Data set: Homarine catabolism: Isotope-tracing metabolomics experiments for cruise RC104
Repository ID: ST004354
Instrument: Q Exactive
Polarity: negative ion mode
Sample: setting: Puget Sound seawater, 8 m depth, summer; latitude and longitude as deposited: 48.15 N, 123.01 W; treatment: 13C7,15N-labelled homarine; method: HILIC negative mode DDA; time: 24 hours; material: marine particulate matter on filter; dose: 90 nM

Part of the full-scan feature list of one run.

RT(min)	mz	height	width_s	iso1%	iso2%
0.08	63.991	4.2e4	17	-	-
0.10	66.008	3.5e4	19	-	-
0.15	273.917	2.2e4	63	-	-
0.15	173.046	1.6e4	13	-	-
0.15	114.934	1.5e4	87	-	-
0.17	61.036	4.0e4	12	-	-
0.17	95.984	1.3e4	45	-	-
0.17	114.900	1.2e4	44	-	-
0.21	212.019	2.5e4	10	-	-
0.21	188.897	1.5e4	32	-	-
0.26	131.035	6.2e4	13	-	-
0.26	211.279	4.9e4	7	-	-
0.26	186.078	3.9e4	11	-	-
0.26	172.062	2.7e4	11	-	-
0.26	189.077	2.4e4	15	-	-
0.26	198.078	2.2e4	11	-	-
0.26	190.073	1.7e4	8	-	-
0.26	161.046	1.6e4	12	-	-
0.26	138.030	1.5e4	16	-	-
0.28	141.000	7.5e4	24	-	-
0.31	61.017	6.4e4	8	-	-
0.31	121.028	2.1e4	7	-	-
0.31	313.909	1.7e4	74	-	-
0.31	84.044	1.2e4	11	-	-
0.31	62.993	1.1e4	8	-	-
0.33	117.091	1.1e4	5	-	-
0.35	61.017	7.6e4	10	-	-
0.35	113.034	1.5e4	30	-	-
0.35	61.990	1.4e4	49	-	-
0.35	150.030	1.2e4	12	-	-
0.35	379.881	1.2e4	71	-	-
0.39	134.893	1.5e4	47	-	-
0.43	156.995	1.2e4	19	-	-
0.46	121.028	2.5e4	9	-	-
0.48	211.278	3.9e4	30	-	-
0.50	61.036	2.9e4	18	-	-
0.50	127.050	1.4e4	53	-	-
0.52	167.931	6.1e4	54	-	-
0.52	312.011	1.2e4	26	-	-
0.54	61.115	8.0e4	36	-	-
